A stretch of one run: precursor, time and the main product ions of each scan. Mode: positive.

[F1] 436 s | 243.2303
INTENSE, above 25% of base peak	243.229
MODERATE, 5-25%	97.101; 101.061; 143.110; 207.126; 215.167
FAINT, below 5%	123.965

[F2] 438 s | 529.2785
INTENSE, above 25% of base peak	529.277
MODERATE, 5-25%	239.148; 449.382
FAINT, below 5%	133.084; 148.116; 177.114; 233.119; 319.224; 327.238; 409.329; 429.254; 450.321; 511.389; 527.365

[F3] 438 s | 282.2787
INTENSE, above 25% of base peak	95.084; 97.098; 123.113; 243.228; 261.244; 265.248
MODERATE, 5-25%	93.070; 97.065; 111.113; 114.088; 137.130; 139.115; 207.110; 247.239

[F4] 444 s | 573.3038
INTENSE, above 25% of base peak	493.408; 573.302
MODERATE, 5-25%	283.171; 494.414
FAINT, below 5%	133.078; 175.137; 177.114; 453.344; 469.349; 493.345; 495.415; 514.626; 571.313; 571.366

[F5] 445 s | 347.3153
INTENSE, above 25% of base peak	89.059; 133.083; 151.097; 347.311
MODERATE, 5-25%	128.149; 135.113; 159.121; 165.149; 171.096; 177.168; 243.048; 259.243; 271.242; 335.289

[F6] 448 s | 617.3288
INTENSE, above 25% of base peak	617.327
MODERATE, 5-25%	497.378; 537.433
FAINT, below 5%	133.083; 141.159; 177.109; 299.291; 309.190; 327.193; 498.396; 514.394; 538.434; 539.429; 615.416

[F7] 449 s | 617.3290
INTENSE, above 25% of base peak	617.327
MODERATE, 5-25%	497.379; 537.432; 538.438
FAINT, below 5%	177.111; 211.243; 215.152; 283.176; 299.298; 317.170; 327.206; 343.319; 449.377; 498.379

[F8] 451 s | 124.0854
INTENSE, above 25% of base peak	124.084
MODERATE, 5-25%	123.078; 123.973
FAINT, below 5%	124.394

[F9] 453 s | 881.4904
INTENSE, above 25% of base peak	881.487
MODERATE, 5-25%	761.534
FAINT, below 5%	125.097; 189.122; 201.107; 239.085; 458.289; 717.524; 762.535; 779.548; 780.546; 781.545; 801.595; 802.628

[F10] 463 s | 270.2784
INTENSE, above 25% of base peak	270.276
MODERATE, 5-25%	95.083; 99.047; 127.144; 155.179; 172.089; 212.105; 217.200; 254.174
FAINT, below 5%	207.137; 234.221

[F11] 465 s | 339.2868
INTENSE, above 25% of base peak	339.284
MODERATE, 5-25%	337.095
FAINT, below 5%	123.119; 137.100; 139.107; 163.160; 181.159; 237.090; 259.233; 279.232; 293.208; 321.312; 322.319; 337.265

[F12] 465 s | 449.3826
INTENSE, above 25% of base peak	239.149; 240.148; 449.387
MODERATE, 5-25%	90.065; 126.018; 133.086; 168.113; 185.137; 283.168; 301.279; 345.270; 431.348; 447.268; 447.313

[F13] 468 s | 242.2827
INTENSE, above 25% of base peak	242.285
FAINT, below 5%	200.205

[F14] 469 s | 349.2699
INTENSE, above 25% of base peak	349.269
MODERATE, 5-25%	177.162; 209.090; 331.229; 333.209; 347.252
FAINT, below 5%	333.113; 347.365

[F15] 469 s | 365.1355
INTENSE, above 25% of base peak	89.934; 95.925; 125.090; 159.119; 183.116; 189.122; 221.188; 317.274; 329.272; 345.219; 348.361; 363.197; 363.240; 363.290

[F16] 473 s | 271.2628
INTENSE, above 25% of base peak	103.074; 271.265
MODERATE, 5-25%	121.101; 171.125; 181.158; 220.218; 227.125; 229.228; 236.246; 254.255

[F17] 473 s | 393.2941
INTENSE, above 25% of base peak	97.064; 105.068; 111.113; 123.121; 127.068; 131.081; 147.119; 199.145; 201.169; 203.182; 209.074; 304.168; 374.354; 391.284

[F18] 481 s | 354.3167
INTENSE, above 25% of base peak	331.299; 354.320
MODERATE, 5-25%	109.100; 116.960; 197.075; 211.206; 230.124; 231.132; 273.104; 289.254; 293.231; 307.262; 332.298; 335.289

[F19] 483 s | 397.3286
INTENSE, above 25% of base peak	379.323; 397.325
MODERATE, 5-25%	93.068; 121.101; 128.111; 179.062; 179.180; 183.140; 241.174; 242.200; 296.298; 352.294; 363.319; 380.329

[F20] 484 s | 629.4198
INTENSE, above 25% of base peak	629.423
MODERATE, 5-25%	363.157; 364.170; 571.408; 627.417
FAINT, below 5%	191.104; 252.152; 274.172; 315.171; 335.179; 354.245; 423.357; 571.449; 573.425

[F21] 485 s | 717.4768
INTENSE, above 25% of base peak	717.471
MODERATE, 5-25%	179.102; 390.239; 417.229; 599.435; 659.452; 715.471
FAINT, below 5%	288.187; 291.089; 301.123; 349.161; 365.125; 419.309; 487.289

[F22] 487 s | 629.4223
INTENSE, above 25% of base peak	629.424
MODERATE, 5-25%	97.062; 149.098; 161.134; 231.163; 261.147; 323.263; 357.354; 363.172; 366.145; 511.367; 551.443; 551.480; 627.441

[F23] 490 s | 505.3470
INTENSE, above 25% of base peak	505.346
MODERATE, 5-25%	246.229; 457.271; 503.318; 503.348
FAINT, below 5%	133.087; 159.082; 247.092; 265.145; 317.166; 332.215; 395.345; 445.276; 503.270

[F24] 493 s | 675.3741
INTENSE, above 25% of base peak	675.374
MODERATE, 5-25%	117.089; 189.110; 229.152; 291.237; 318.216; 329.242; 481.290; 555.431; 672.452; 673.453; 673.507
FAINT, below 5%	303.207; 427.362

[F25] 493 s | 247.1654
INTENSE, above 25% of base peak	124.085; 247.163
MODERATE, 5-25%	148.084; 173.131; 229.146
FAINT, below 5%	124.059

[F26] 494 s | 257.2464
INTENSE, above 25% of base peak	229.213; 257.250
MODERATE, 5-25%	85.085; 115.075; 211.204; 214.093; 226.251; 239.121; 239.188; 239.232; 247.219; 248.223
FAINT, below 5%	231.224

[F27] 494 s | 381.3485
INTENSE, above 25% of base peak	109.065; 109.098; 121.099; 125.136; 141.084; 159.115; 165.164; 206.195; 235.158; 241.201; 273.103; 279.159; 316.308; 379.239

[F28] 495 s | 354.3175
INTENSE, above 25% of base peak	111.115; 168.112; 254.098; 293.288; 305.272; 311.293; 327.285; 328.293; 331.301; 339.332
MODERATE, 5-25%	97.098; 138.024; 157.109; 337.351

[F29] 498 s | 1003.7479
INTENSE, above 25% of base peak	115.111; 173.152; 231.193
MODERATE, 5-25%	117.089; 174.155; 175.137; 191.163; 232.198; 249.205; 289.234; 407.293; 999.693; 1001.707; 1003.748

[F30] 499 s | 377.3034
INTENSE, above 25% of base peak	377.306
MODERATE, 5-25%	125.077; 156.132; 179.111; 193.197; 225.125; 256.216; 279.301; 335.317; 358.363; 375.317

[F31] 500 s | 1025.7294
INTENSE, above 25% of base peak	1025.734
FAINT, below 5%	133.085; 221.225; 227.163; 235.039; 343.212; 377.274; 393.237; 397.245; 421.325; 560.515; 1020.778; 1021.764; 1023.771

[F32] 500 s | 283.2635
INTENSE, above 25% of base peak	97.064; 97.099; 109.102; 137.131; 149.130; 163.150; 199.176; 200.175; 209.231; 233.225; 237.220; 263.282; 264.118; 265.143

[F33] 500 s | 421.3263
INTENSE, above 25% of base peak	421.326
MODERATE, 5-25%	97.106; 188.134; 191.177; 205.204; 217.162; 241.216; 254.194; 259.202; 261.221; 287.231; 299.062; 306.132; 419.318

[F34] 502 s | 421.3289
INTENSE, above 25% of base peak	421.328
MODERATE, 5-25%	114.052; 155.113; 159.113; 177.159; 191.173; 217.196; 233.180; 259.209; 291.216; 321.140; 337.253; 345.194; 361.317

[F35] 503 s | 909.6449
INTENSE, above 25% of base peak	909.651
FAINT, below 5%	143.105; 211.136; 211.242; 215.101; 244.129; 467.392; 592.485; 905.593; 905.645; 906.601; 906.704; 907.626; 907.717

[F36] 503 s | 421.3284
INTENSE, above 25% of base peak	141.090; 164.108; 421.326
MODERATE, 5-25%	95.080; 97.066; 133.092; 135.074; 198.152; 229.194; 231.210; 245.148; 385.343; 419.276; 419.316

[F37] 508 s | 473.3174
INTENSE, above 25% of base peak	249.068; 305.126; 361.192; 417.252; 473.317
MODERATE, 5-25%	147.118; 149.057; 217.160; 293.159; 307.149; 362.190; 418.252; 437.349; 471.333

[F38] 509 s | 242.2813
INTENSE, above 25% of base peak	242.283
MODERATE, 5-25%	96.088; 205.191
FAINT, below 5%	224.136

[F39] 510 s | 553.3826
INTENSE, above 25% of base peak	553.378
MODERATE, 5-25%	93.068; 97.066; 115.110; 125.059; 137.106; 167.101; 173.156; 175.111; 195.137; 231.195; 251.204; 534.448; 551.396

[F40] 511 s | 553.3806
INTENSE, above 25% of base peak	101.097; 551.383; 551.492; 553.384
MODERATE, 5-25%	115.110; 173.153; 175.133; 208.133; 233.174; 299.162; 339.220; 437.364; 550.628; 551.431

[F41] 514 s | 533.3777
INTENSE, above 25% of base peak	533.379
MODERATE, 5-25%	111.113; 115.114; 117.093; 121.099; 124.088; 165.087; 166.169; 173.149; 277.153; 279.243; 280.267; 531.301; 531.380

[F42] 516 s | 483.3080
INTENSE, above 25% of base peak	483.306
MODERATE, 5-25%	137.131; 139.074; 166.094; 226.149; 230.149; 239.121; 251.000; 280.252; 309.154; 403.244; 421.376; 480.373; 480.410

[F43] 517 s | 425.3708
INTENSE, above 25% of base peak	95.084; 97.097; 108.089; 121.096; 151.074; 159.111; 168.103; 203.175; 205.164; 235.119; 239.180; 243.172; 363.283; 407.352

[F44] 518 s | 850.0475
INTENSE, above 25% of base peak	807.997; 850.049
MODERATE, 5-25%	117.090; 228.918; 287.996; 302.147; 534.363; 534.383; 543.951; 583.979; 655.956; 675.980; 808.992; 847.566

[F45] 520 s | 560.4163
INTENSE, above 25% of base peak	115.112; 117.090; 173.154; 175.132; 233.174; 291.217
MODERATE, 5-25%	101.095; 115.074; 116.115; 173.118; 176.135; 231.193; 234.178; 407.295

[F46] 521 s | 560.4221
INTENSE, above 25% of base peak	115.110; 117.090; 173.153; 175.132; 233.175
MODERATE, 5-25%	99.083; 101.090; 123.080; 174.158; 234.175; 291.215; 349.259; 367.277; 483.354

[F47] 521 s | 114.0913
INTENSE, above 25% of base peak	114.091
MODERATE, 5-25%	113.042; 113.066

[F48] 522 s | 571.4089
INTENSE, above 25% of base peak	115.111; 117.090; 173.152; 175.131; 231.194
MODERATE, 5-25%	81.030; 116.116; 174.156; 185.130; 214.155; 233.172; 243.170; 272.194; 429.284

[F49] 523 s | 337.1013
INTENSE, above 25% of base peak	337.101
MODERATE, 5-25%	121.104; 123.123; 183.104; 257.190; 321.310; 335.177; 335.213; 335.294
FAINT, below 5%	184.167; 221.190; 268.154; 276.176; 301.254

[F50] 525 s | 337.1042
INTENSE, above 25% of base peak	337.103
MODERATE, 5-25%	97.096; 133.087; 144.077; 198.186; 205.196; 262.262; 267.003; 267.269; 321.314; 335.030; 335.188; 335.213
FAINT, below 5%	219.212

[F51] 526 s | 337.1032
INTENSE, above 25% of base peak	337.107
MODERATE, 5-25%	97.098; 109.102; 139.116; 163.110; 184.167; 274.212; 303.303; 335.163; 335.215
FAINT, below 5%	193.122; 233.231; 319.297; 321.157

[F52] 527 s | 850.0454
INTENSE, above 25% of base peak	807.998; 850.050
MODERATE, 5-25%	228.915; 248.912; 268.120; 299.928; 320.194; 563.972; 676.005; 677.003; 809.004; 847.591
FAINT, below 5%	357.101; 675.965

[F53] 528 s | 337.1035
INTENSE, above 25% of base peak	337.104
MODERATE, 5-25%	207.090; 253.074; 321.306; 335.178
FAINT, below 5%	95.083; 198.184; 205.077; 274.192; 277.304; 303.194; 322.324; 332.281; 335.212

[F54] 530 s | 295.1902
INTENSE, above 25% of base peak	117.069; 123.079; 167.108; 168.106; 181.157; 195.095; 209.117; 258.153; 260.171; 265.047; 277.176; 277.206; 293.129; 293.173

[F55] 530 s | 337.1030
INTENSE, above 25% of base peak	337.100
MODERATE, 5-25%	115.076; 149.125; 153.123; 155.098; 179.177; 193.128; 205.188; 229.163; 254.254; 265.254; 279.148; 321.314; 335.186

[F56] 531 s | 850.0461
INTENSE, above 25% of base peak	808.001; 850.047
MODERATE, 5-25%	245.932; 675.983; 809.008
FAINT, below 5%	173.166; 175.134; 359.943; 431.950; 452.944; 563.966; 583.986; 676.976; 677.986

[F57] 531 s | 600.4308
INTENSE, above 25% of base peak	115.110; 117.090; 173.153; 175.131; 233.174
MODERATE, 5-25%	101.096; 174.156; 214.154; 231.194; 243.174; 272.193; 291.215; 307.247; 429.280

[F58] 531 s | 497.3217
INTENSE, above 25% of base peak	98.982; 99.045; 101.066; 109.102; 113.058; 116.992; 178.128; 213.150; 215.175; 222.157; 237.211; 238.256; 442.374; 478.464

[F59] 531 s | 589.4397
INTENSE, above 25% of base peak	115.110; 117.090; 173.152; 175.132; 233.174
MODERATE, 5-25%	115.075; 118.094; 174.154; 176.136; 231.196; 291.216; 349.256; 407.301; 465.338

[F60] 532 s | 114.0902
INTENSE, above 25% of base peak	114.089
MODERATE, 5-25%	95.085; 97.063

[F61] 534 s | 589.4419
INTENSE, above 25% of base peak	115.110; 117.089; 173.152; 175.131; 233.174
MODERATE, 5-25%	101.094; 115.072; 118.093; 174.154; 176.137; 291.211; 349.257; 407.300; 589.449

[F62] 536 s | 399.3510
INTENSE, above 25% of base peak	101.094; 111.119; 113.051; 125.092; 130.091; 171.139; 172.151; 197.119; 199.069; 211.202; 277.245; 299.160; 300.160; 351.335

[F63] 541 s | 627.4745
INTENSE, above 25% of base peak	115.111; 117.090; 173.153; 175.133; 231.193; 233.176
MODERATE, 5-25%	101.097; 174.157; 214.154; 232.195; 289.238; 291.216; 371.242; 407.307

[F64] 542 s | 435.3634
INTENSE, above 25% of base peak	98.984
MODERATE, 5-25%	97.099; 113.092; 121.058; 155.108; 157.087; 163.116; 170.117; 176.145; 197.142; 257.173; 267.177; 390.348; 433.324

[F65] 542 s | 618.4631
INTENSE, above 25% of base peak	115.111; 117.091; 173.154; 175.132; 233.175; 291.217
MODERATE, 5-25%	101.096; 115.075; 174.157; 176.137; 231.195; 234.178; 349.258; 407.300

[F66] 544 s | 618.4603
INTENSE, above 25% of base peak	115.111; 117.090; 173.153; 175.132; 233.176
MODERATE, 5-25%	101.095; 115.075; 173.115; 174.156; 176.136; 231.195; 291.216; 349.259; 407.298

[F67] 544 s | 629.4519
INTENSE, above 25% of base peak	115.111; 117.090; 173.152; 175.131; 231.195; 233.174
MODERATE, 5-25%	81.029; 101.094; 115.074; 174.155; 214.155; 243.173; 272.197; 291.214

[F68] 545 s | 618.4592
INTENSE, above 25% of base peak	115.111; 117.090; 173.152; 175.132; 233.174
MODERATE, 5-25%	101.094; 115.075; 118.093; 159.137; 174.155; 176.137; 231.196; 291.218; 349.260

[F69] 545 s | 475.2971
INTENSE, above 25% of base peak	251.045; 252.051; 307.111; 363.172; 419.231; 420.238; 475.301
MODERATE, 5-25%	109.101; 121.097; 127.072; 132.096; 177.136; 308.115; 418.185

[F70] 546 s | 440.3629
INTENSE, above 25% of base peak	96.089; 191.181; 255.209; 367.341; 440.369
MODERATE, 5-25%	160.122; 207.134; 239.177; 245.178; 246.221; 337.234; 361.321; 393.291; 425.343

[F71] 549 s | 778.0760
INTENSE, above 25% of base peak	267.228; 693.986
MODERATE, 5-25%	93.067; 101.093; 117.088; 185.191; 269.245; 318.928; 429.970; 473.250; 694.985; 736.060; 737.053; 778.080

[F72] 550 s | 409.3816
INTENSE, above 25% of base peak	81.066; 137.101; 163.151; 177.164; 407.253; 409.378
MODERATE, 5-25%	137.133; 149.123; 161.097; 229.194; 271.236; 287.168; 314.305; 407.297

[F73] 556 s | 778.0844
INTENSE, above 25% of base peak	227.200; 255.227; 283.257; 693.986; 736.029; 778.078
MODERATE, 5-25%	221.135; 246.927; 269.248; 284.254; 348.000; 384.148; 443.278; 449.943

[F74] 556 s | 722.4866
INTENSE, above 25% of base peak	439.200; 495.265; 551.325; 607.388; 663.456; 664.452
MODERATE, 5-25%	87.045; 255.229; 327.075; 328.079; 383.139; 496.284; 552.336; 608.402

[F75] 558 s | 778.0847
INTENSE, above 25% of base peak	693.990
MODERATE, 5-25%	117.087; 175.130; 199.163; 231.145; 243.939; 255.230; 283.260; 336.334; 413.302; 439.216; 521.518; 581.423; 736.021

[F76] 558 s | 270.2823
INTENSE, above 25% of base peak	187.121; 196.118; 223.166; 228.227; 235.171; 242.072; 251.120

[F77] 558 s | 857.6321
INTENSE, above 25% of base peak	857.627
MODERATE, 5-25%	233.176; 854.680
FAINT, below 5%	87.037; 115.073; 117.088; 155.103; 282.253; 314.725; 373.206; 421.349; 463.336; 546.409; 854.612

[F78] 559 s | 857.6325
INTENSE, above 25% of base peak	857.628
MODERATE, 5-25%	117.089; 175.133; 203.129; 233.166; 281.248; 282.250
FAINT, below 5%	87.044; 135.104; 172.097; 349.258; 407.300; 853.667; 854.695

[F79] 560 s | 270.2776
INTENSE, above 25% of base peak	270.276
MODERATE, 5-25%	111.080; 111.122; 251.199; 253.139
FAINT, below 5%	105.067

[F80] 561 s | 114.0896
INTENSE, above 25% of base peak	114.090
MODERATE, 5-25%	113.062

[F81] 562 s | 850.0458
INTENSE, above 25% of base peak	808.002; 850.051
MODERATE, 5-25%	117.091; 175.131; 233.174; 245.941; 281.248; 291.213; 471.964; 543.951; 675.992; 791.626; 808.994
FAINT, below 5%	676.982

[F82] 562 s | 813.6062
INTENSE, above 25% of base peak	813.606
MODERATE, 5-25%	282.254
FAINT, below 5%	161.136; 209.150; 237.222; 240.149; 281.252; 361.031; 393.218; 429.081; 446.267; 809.626; 810.655; 811.580

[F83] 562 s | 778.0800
INTENSE, above 25% of base peak	693.987; 778.082
MODERATE, 5-25%	227.205; 245.935; 258.923; 264.181; 269.247; 283.263; 297.278; 379.207; 429.950; 561.967; 694.991; 736.042

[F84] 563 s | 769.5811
INTENSE, above 25% of base peak	769.582
FAINT, below 5%	97.065; 133.086; 191.137; 191.165; 194.998; 215.172; 217.179; 233.175; 282.258; 291.219; 507.428; 766.619; 767.613

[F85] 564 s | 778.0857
INTENSE, above 25% of base peak	255.226; 693.992
MODERATE, 5-25%	123.080; 167.143; 183.210; 227.207; 244.928; 267.159; 269.239; 283.266; 357.304; 482.009; 541.981; 778.080

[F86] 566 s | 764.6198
INTENSE, above 25% of base peak	281.245; 764.619
MODERATE, 5-25%	99.077; 110.104; 145.085; 157.121; 185.190; 215.177; 225.063; 237.206; 245.225; 282.249; 283.267; 380.376

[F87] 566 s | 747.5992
INTENSE, above 25% of base peak	281.247
MODERATE, 5-25%	89.060; 117.091; 157.123; 191.105; 213.185; 219.211; 229.208; 233.167; 273.241; 277.208; 282.252; 747.605
FAINT, below 5%	284.269

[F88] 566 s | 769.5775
INTENSE, above 25% of base peak	769.576
MODERATE, 5-25%	766.630
FAINT, below 5%	117.091; 139.072; 209.115; 215.161; 281.248; 283.252; 307.269; 361.254; 411.373; 429.292; 465.335; 767.622

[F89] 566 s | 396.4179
INTENSE, above 25% of base peak	396.416
MODERATE, 5-25%	101.067; 124.087; 199.144; 205.202; 284.291
FAINT, below 5%	131.086; 139.144; 163.147; 179.144; 296.214; 299.039; 333.178; 342.330

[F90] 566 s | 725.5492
INTENSE, above 25% of base peak	725.553
FAINT, below 5%	124.087; 157.120; 173.152; 186.153; 213.013; 281.255; 282.255; 495.262; 496.279; 663.455; 664.460; 704.594; 723.568

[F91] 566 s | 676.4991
INTENSE, above 25% of base peak	115.110; 117.090; 173.153; 175.131; 233.174
MODERATE, 5-25%	99.080; 115.075; 116.115; 174.158; 176.132; 231.195; 234.175; 291.218; 407.300

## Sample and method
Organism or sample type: Homo sapiens
Mass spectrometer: maXis
Preparation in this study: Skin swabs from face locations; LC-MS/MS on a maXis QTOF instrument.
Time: day 1, 0 hours after first use
Treatment: Colgate facial cleanser
Material: facial skin swab
Dataset: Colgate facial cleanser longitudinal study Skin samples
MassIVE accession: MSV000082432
